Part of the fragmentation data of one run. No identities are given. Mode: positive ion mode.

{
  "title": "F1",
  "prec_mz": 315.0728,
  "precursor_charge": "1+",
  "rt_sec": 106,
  "msms": [[215.020, 999], [197.010, 795], [247.103, 212], [96.958, 112], [154.999, 112], [255.052, 82], [315.074, 67], [269.155, 46], [233.031, 43]]
}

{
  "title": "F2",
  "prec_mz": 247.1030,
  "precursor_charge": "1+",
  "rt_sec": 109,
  "msms": [[116.071, 999], [247.104, 891], [104.053, 614], [199.108, 90], [201.126, 75], [229.121, 62], [187.112, 54], [86.097, 47]]
}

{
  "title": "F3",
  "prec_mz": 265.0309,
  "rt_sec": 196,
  "msms": [[166.086, 999], [120.081, 691], [265.031, 84], [219.150, 51]]
}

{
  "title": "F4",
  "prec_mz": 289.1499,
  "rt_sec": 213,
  "msms": [[289.149, 999], [90.977, 293], [220.935, 106], [271.139, 24], [86.097, 14], [160.071, 13]]
}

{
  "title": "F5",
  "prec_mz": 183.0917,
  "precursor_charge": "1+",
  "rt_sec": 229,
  "msms": [[183.092, 999], [113.964, 428], [131.974, 130], [141.959, 64], [159.969, 59], [90.948, 37], [123.081, 33], [165.091, 25], [141.066, 21], [95.086, 20], [169.061, 19], [137.096, 18]]
}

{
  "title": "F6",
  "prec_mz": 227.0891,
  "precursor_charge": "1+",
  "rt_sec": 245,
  "msms": [[227.089, 999], [90.977, 906], [86.097, 123], [141.052, 82], [158.964, 80]]
}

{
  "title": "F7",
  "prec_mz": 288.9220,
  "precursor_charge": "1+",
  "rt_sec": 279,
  "msms": [[90.977, 999], [220.934, 334]]
}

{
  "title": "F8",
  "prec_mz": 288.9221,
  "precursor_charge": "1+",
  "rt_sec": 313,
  "msms": [[90.977, 999], [220.935, 392], [271.170, 43]]
}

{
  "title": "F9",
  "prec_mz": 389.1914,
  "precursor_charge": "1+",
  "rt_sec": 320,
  "msms": [[217.081, 999], [131.008, 210], [217.048, 137]]
}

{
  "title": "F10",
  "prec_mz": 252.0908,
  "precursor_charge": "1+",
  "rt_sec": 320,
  "msms": [[229.075, 999], [247.085, 369], [161.013, 206], [80.949, 176], [211.064, 134], [136.062, 107], [143.002, 94]]
}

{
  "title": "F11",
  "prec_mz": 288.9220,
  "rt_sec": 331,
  "msms": [[90.977, 999], [220.935, 374], [261.102, 61], [234.091, 45]]
}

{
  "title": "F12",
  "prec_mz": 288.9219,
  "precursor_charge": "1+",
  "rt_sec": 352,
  "msms": [[90.977, 999], [220.935, 340], [271.146, 226], [243.150, 166], [256.120, 139], [227.081, 70], [271.171, 43], [187.113, 41]]
}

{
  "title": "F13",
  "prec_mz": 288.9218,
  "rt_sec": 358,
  "msms": [[90.977, 999], [220.935, 378], [271.144, 234], [243.151, 168], [256.121, 165], [233.117, 127], [229.159, 68], [271.171, 58], [227.082, 53], [145.102, 48], [109.065, 44]]
}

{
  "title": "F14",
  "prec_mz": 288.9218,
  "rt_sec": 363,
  "msms": [[90.977, 999], [220.935, 355], [233.117, 129], [229.159, 60], [271.170, 51], [145.102, 49], [109.065, 44], [173.096, 40]]
}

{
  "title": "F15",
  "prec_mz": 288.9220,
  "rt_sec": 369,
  "msms": [[90.977, 999], [220.935, 364], [233.118, 113], [271.170, 76], [229.159, 67], [145.101, 52], [157.101, 40]]
}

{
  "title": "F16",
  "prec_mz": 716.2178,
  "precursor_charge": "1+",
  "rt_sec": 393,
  "msms": [[487.129, 999], [672.230, 512], [459.135, 361], [613.154, 260], [367.134, 201], [399.111, 181], [427.109, 155], [460.140, 111], [400.123, 78], [372.127, 77], [186.106, 69], [127.033, 60], [373.136, 51], [86.097, 46], [314.340, 44], [314.308, 44], [174.093, 42], [218.029, 42], [243.242, 40]]
}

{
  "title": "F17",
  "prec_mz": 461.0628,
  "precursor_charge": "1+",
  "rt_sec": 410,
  "msms": [[425.042, 999], [443.052, 593], [385.047, 193], [369.052, 97], [397.047, 77], [365.075, 59], [364.067, 46]]
}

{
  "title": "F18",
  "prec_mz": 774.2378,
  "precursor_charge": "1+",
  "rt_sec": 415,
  "msms": [[687.169, 999], [546.158, 933], [545.150, 651], [715.169, 515], [509.160, 155], [518.162, 130], [384.081, 125], [541.135, 121], [654.185, 101], [671.175, 100], [593.127, 99], [370.118, 94], [517.159, 93], [659.174, 85], [346.055, 84], [493.164, 81], [290.064, 77], [480.156, 75], [341.115, 67], [125.055, 65], [163.886, 56], [612.486, 52]]
}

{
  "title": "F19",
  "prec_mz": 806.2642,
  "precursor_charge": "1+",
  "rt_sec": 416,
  "msms": [[545.150, 999], [186.106, 290], [517.154, 274], [762.275, 192], [730.249, 171], [577.176, 166], [336.069, 121], [127.033, 95], [185.098, 93], [490.165, 63], [489.158, 48]]
}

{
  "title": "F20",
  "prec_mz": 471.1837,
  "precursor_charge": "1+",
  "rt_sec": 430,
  "msms": [[471.184, 999], [281.099, 389], [195.063, 263], [299.110, 243], [367.137, 184], [213.074, 171], [385.146, 148], [86.097, 74], [385.189, 23], [338.273, 19], [114.975, 18], [433.871, 18], [109.026, 17], [120.047, 16]]
}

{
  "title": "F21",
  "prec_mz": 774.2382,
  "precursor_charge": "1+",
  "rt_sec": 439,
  "msms": [[546.159, 999], [671.177, 543], [545.151, 278], [687.169, 217], [730.245, 208], [715.162, 148], [184.091, 143], [517.156, 125], [518.162, 110], [643.178, 101], [525.140, 82], [186.106, 76], [529.161, 59], [638.947, 53], [493.162, 52], [509.162, 50], [143.049, 49], [544.676, 49], [317.970, 49], [263.940, 43]]
}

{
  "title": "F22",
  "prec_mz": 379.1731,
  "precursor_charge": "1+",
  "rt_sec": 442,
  "msms": [[379.171, 999], [109.102, 56], [221.115, 55], [305.137, 48], [95.086, 47], [109.027, 45], [133.101, 44], [149.095, 43], [136.049, 38], [348.280, 37], [267.700, 37], [237.112, 36], [314.280, 36], [314.237, 34], [191.107, 32], [80.024, 32], [89.010, 30]]
}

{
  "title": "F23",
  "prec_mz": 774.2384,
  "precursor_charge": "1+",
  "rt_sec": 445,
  "msms": [[546.158, 999], [354.124, 885], [186.106, 699], [230.096, 692], [127.033, 480], [671.177, 388], [545.151, 271], [185.099, 222], [730.250, 218], [687.170, 212], [518.162, 190], [353.118, 155], [517.154, 133], [212.086, 128], [184.091, 127], [326.129, 101], [643.177, 98], [525.137, 82], [529.156, 70], [354.168, 68], [519.169, 60], [715.160, 59], [610.198, 57], [558.154, 52], [126.025, 44], [493.168, 42]]
}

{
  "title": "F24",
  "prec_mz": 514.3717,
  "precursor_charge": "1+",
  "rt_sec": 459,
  "msms": [[427.303, 999], [455.298, 500], [514.372, 388], [411.308, 350]]
}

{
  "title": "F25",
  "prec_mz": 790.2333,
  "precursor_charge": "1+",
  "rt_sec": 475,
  "msms": [[533.151, 999], [731.161, 377], [561.142, 258], [402.091, 248], [121.029, 215], [562.153, 207], [387.112, 146], [517.156, 139], [505.157, 122], [274.086, 112], [489.159, 107], [379.121, 102], [560.137, 98], [260.070, 86], [790.228, 85], [385.139, 82], [412.122, 79], [575.139, 78], [413.131, 78], [516.146, 78], [544.137, 71], [275.049, 71], [427.109, 67], [518.162, 64], [687.169, 59], [411.115, 57], [477.167, 55], [655.487, 54], [421.123, 54], [231.061, 54], [370.222, 53], [478.228, 52], [157.142, 51], [272.071, 50], [125.921, 47], [296.231, 46]]
}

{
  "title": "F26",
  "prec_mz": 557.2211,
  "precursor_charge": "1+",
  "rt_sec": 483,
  "msms": [[557.218, 999], [281.100, 477], [195.063, 314], [367.136, 211], [299.110, 196], [385.148, 181], [213.073, 124], [471.183, 104], [453.170, 92], [216.232, 46], [198.223, 40], [173.209, 33], [501.715, 31], [303.826, 30]]
}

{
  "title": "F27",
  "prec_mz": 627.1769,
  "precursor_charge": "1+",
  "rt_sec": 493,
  "msms": [[248.071, 999], [276.066, 924], [549.145, 731], [523.166, 702], [290.081, 636], [521.151, 408], [121.029, 390], [595.150, 358], [389.128, 333], [493.155, 276], [234.092, 264], [274.086, 248], [551.161, 247], [318.076, 232], [429.122, 202], [246.092, 193], [401.130, 184], [137.060, 168], [445.117, 166], [416.116, 155], [577.140, 151], [395.116, 148], [403.108, 146], [533.151, 139], [457.118, 135], [220.076, 135], [505.154, 129], [120.045, 124], [405.123, 122], [567.154, 121], [236.072, 119], [320.093, 113], [473.112, 105], [377.129, 93], [507.168, 87], [262.086, 85]]
}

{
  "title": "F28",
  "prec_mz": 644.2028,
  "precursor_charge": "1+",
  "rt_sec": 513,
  "msms": [[290.081, 999], [276.066, 920], [248.071, 910], [595.152, 744], [549.146, 692], [551.161, 527], [318.076, 496], [577.139, 444], [121.029, 414], [274.086, 411], [246.092, 381], [234.091, 359], [429.125, 271], [395.115, 267], [523.165, 235], [521.151, 225], [473.113, 211], [567.156, 195], [445.117, 180], [457.118, 174], [533.151, 150], [262.086, 133], [320.090, 132], [120.045, 130], [493.159, 127], [505.156, 125], [352.133, 121], [401.127, 118], [378.112, 115], [107.049, 104], [250.086, 103], [501.106, 100], [272.071, 96], [306.076, 96], [427.109, 89], [294.076, 89]]
}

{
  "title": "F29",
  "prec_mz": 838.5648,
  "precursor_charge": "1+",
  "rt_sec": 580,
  "msms": [[717.491, 999], [735.502, 410], [838.566, 311], [140.068, 301], [721.487, 262], [449.288, 183], [751.495, 142], [403.246, 120], [421.255, 73], [431.279, 72], [313.273, 58], [337.234, 56]]
}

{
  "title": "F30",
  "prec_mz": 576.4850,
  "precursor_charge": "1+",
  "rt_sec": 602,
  "msms": [[576.485, 999], [363.311, 600], [351.348, 343], [423.332, 290], [321.290, 145], [266.284, 145], [308.306, 113], [364.295, 111], [226.253, 104], [381.313, 84], [398.337, 63], [406.306, 63], [293.295, 61], [405.322, 59], [491.394, 55], [380.328, 51], [309.326, 43], [508.422, 42], [313.274, 39], [335.316, 34], [388.295, 26], [334.321, 25], [306.290, 24]]
}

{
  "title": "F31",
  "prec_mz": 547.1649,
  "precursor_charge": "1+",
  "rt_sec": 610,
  "msms": [[547.164, 999], [519.170, 810], [491.175, 395], [398.142, 168], [397.134, 129], [518.159, 81], [490.167, 75], [184.073, 56], [396.126, 41], [502.164, 34]]
}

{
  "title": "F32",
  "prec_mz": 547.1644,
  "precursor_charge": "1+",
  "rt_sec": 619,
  "msms": [[547.164, 999], [519.170, 700], [491.175, 324], [398.142, 125], [397.133, 102], [518.159, 70], [490.166, 56], [502.165, 30]]
}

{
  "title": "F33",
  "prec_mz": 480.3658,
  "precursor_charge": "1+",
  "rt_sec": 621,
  "msms": [[393.297, 999], [377.303, 315], [480.366, 314]]
}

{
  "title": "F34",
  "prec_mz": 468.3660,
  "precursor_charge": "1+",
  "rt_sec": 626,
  "msms": [[381.297, 999], [468.366, 317], [365.303, 305]]
}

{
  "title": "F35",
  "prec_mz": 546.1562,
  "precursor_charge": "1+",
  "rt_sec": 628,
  "msms": [[546.156, 999], [518.161, 174], [517.154, 144], [490.164, 117], [489.158, 72], [529.151, 60], [501.158, 46], [425.127, 32], [400.121, 25], [500.148, 24], [397.131, 21], [516.142, 18], [396.125, 17], [473.164, 16], [488.151, 14], [236.149, 12], [472.154, 12], [424.120, 9], [383.117, 8]]
}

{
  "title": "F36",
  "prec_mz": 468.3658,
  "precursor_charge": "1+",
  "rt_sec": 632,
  "msms": [[381.298, 999], [468.366, 350], [365.303, 320]]
}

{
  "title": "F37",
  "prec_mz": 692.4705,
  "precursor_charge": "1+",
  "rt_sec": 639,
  "msms": [[605.403, 999], [692.471, 292], [211.094, 237], [184.074, 112], [589.408, 79], [417.298, 75], [633.396, 51], [113.058, 48], [85.028, 40]]
}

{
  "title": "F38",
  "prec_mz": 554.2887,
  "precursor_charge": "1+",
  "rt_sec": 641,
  "msms": [[554.289, 999], [481.264, 279], [525.250, 166], [437.237, 60], [539.265, 41], [497.254, 29], [507.240, 22], [453.273, 22], [409.240, 14], [511.270, 11]]
}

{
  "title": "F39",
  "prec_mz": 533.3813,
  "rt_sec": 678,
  "msms": [[515.245, 999], [533.382, 296], [500.221, 145], [265.141, 98], [505.261, 57], [487.250, 50], [471.254, 42]]
}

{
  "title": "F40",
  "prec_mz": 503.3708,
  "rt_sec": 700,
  "msms": [[251.125, 999], [503.365, 573], [236.149, 234], [237.153, 137], [485.407, 89]]
}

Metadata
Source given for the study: environmental samples
Instrument: Q Exactive
Preparation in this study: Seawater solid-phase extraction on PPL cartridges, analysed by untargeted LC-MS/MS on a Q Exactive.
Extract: PPL solid-phase extraction
Material: coastal sea water DOM
Dataset: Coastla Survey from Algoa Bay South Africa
